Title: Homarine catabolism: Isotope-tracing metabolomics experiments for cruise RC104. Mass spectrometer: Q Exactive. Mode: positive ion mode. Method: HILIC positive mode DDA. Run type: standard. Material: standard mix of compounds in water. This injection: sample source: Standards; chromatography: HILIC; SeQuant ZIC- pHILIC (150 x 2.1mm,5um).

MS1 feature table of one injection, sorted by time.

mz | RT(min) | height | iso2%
126.035 | 11.71 | 9.3e3 | -
99.056 | 11.71 | 9.3e3 | -
243.207 | 11.71 | 8.9e3 | -
160.013 | 11.71 | 8.2e3 | -
498.915 | 11.71 | 7.2e3 | -
438.197 | 11.73 | 2.3e4 | -
140.067 | 11.73 | 1.6e4 | -
303.959 | 11.73 | 1.3e4 | -
278.049 | 11.73 | 1.2e4 | -
346.950 | 11.75 | 2.0e4 | -
320.109 | 11.75 | 1.8e4 | -
209.052 | 11.75 | 7.9e3 | -
268.977 | 11.75 | 7.4e3 | -
279.083 | 11.77 | 3.3e4 | -
173.092 | 11.77 | 3.1e4 | -
204.087 | 11.77 | 3.0e4 | -
156.066 | 11.77 | 1.0e4 | -
115.060 | 11.77 | 9.1e3 | -
181.994 | 11.77 | 8.4e3 | -
211.108 | 11.77 | 7.6e3 | -
210.072 | 11.79 | 3.3e4 | -
146.092 | 11.79 | 1.8e4 | -
100.040 | 11.79 | 1.3e4 | -
148.073 | 11.79 | 1.2e4 | -
169.058 | 11.79 | 9.5e3 | -
171.076 | 11.82 | 3.2e4 | -
139.050 | 11.82 | 8.1e3 | -
153.993 | 11.82 | 7.5e3 | -
362.927 | 11.82 | 6.9e3 | -
209.038 | 11.84 | 1.4e4 | -
438.998 | 11.84 | 9.9e3 | -
168.050 | 11.84 | 8.0e3 | -
112.087 | 11.84 | 7.1e3 | -
554.044 | 11.86 | 1.1e4 | -
434.930 | 11.86 | 1.0e4 | -
226.050 | 11.86 | 9.0e3 | -
99.092 | 11.86 | 8.5e3 | -
173.043 | 11.89 | 2.2e4 | -
73.040 | 11.89 | 7.5e3 | -
122.970 | 11.89 | 6.7e3 | -
230.102 | 11.91 | 3.2e4 | -
367.060 | 11.91 | 1.8e4 | -
163.098 | 11.91 | 1.4e4 | -
383.025 | 11.91 | 1.3e4 | -
346.075 | 11.91 | 1.0e4 | -
203.956 | 11.91 | 1.0e4 | -
367.048 | 11.91 | 1.0e4 | -
436.342 | 11.91 | 8.0e3 | -
147.008 | 11.91 | 7.6e3 | -
139.098 | 11.93 | 2.4e4 | -
224.014 | 11.93 | 1.8e4 | -
397.971 | 11.93 | 1.6e4 | -
144.052 | 11.93 | 1.5e4 | -
407.040 | 11.93 | 1.1e4 | -
89.072 | 11.93 | 1.1e4 | -
164.177 | 11.93 | 7.9e3 | -
153.114 | 11.96 | 2.3e4 | -
87.056 | 11.96 | 1.9e4 | -
387.075 | 11.96 | 1.2e4 | -
115.059 | 11.96 | 1.2e4 | -
212.034 | 11.96 | 7.9e3 | -
95.050 | 11.98 | 3.0e4 | -
226.021 | 11.98 | 2.5e4 | -
138.066 | 11.98 | 1.9e4 | -
198.128 | 11.98 | 1.1e4 | -
155.043 | 11.98 | 9.2e3 | -
167.093 | 11.98 | 9.1e3 | -
196.057 | 12.01 | 3.5e4 | -
85.029 | 12.01 | 1.3e4 | -
163.956 | 12.01 | 1.2e4 | -
367.090 | 12.01 | 1.1e4 | -
145.050 | 12.01 | 1.1e4 | -
325.113 | 12.01 | 1.1e4 | -
160.013 | 12.01 | 1.0e4 | -
97.029 | 12.03 | 1.7e4 | -
116.035 | 12.03 | 1.2e4 | -
240.986 | 12.03 | 9.7e3 | -
381.070 | 12.03 | 9.5e3 | -
269.974 | 12.03 | 9.2e3 | -
175.123 | 12.03 | 8.6e3 | -
70.029 | 12.03 | 8.3e3 | -
130.134 | 12.03 | 8.1e3 | -
81.521 | 12.03 | 7.3e3 | -
168.025 | 12.03 | 7.1e3 | -
239.964 | 12.05 | 2.4e4 | -
127.039 | 12.05 | 1.9e4 | -
215.089 | 12.05 | 1.6e4 | -
195.023 | 12.05 | 1.4e4 | -
95.546 | 12.05 | 1.2e4 | -
145.985 | 12.05 | 1.1e4 | -
178.123 | 12.05 | 1.0e4 | -
552.090 | 12.05 | 9.3e3 | -
283.954 | 12.08 | 1.0e4 | -
180.087 | 12.08 | 7.9e3 | -
409.984 | 12.08 | 6.7e3 | -
272.066 | 12.10 | 2.2e4 | -
247.017 | 12.10 | 2.0e4 | -
213.102 | 12.10 | 1.6e4 | -
377.010 | 12.10 | 1.6e4 | -
304.937 | 12.10 | 1.6e4 | -
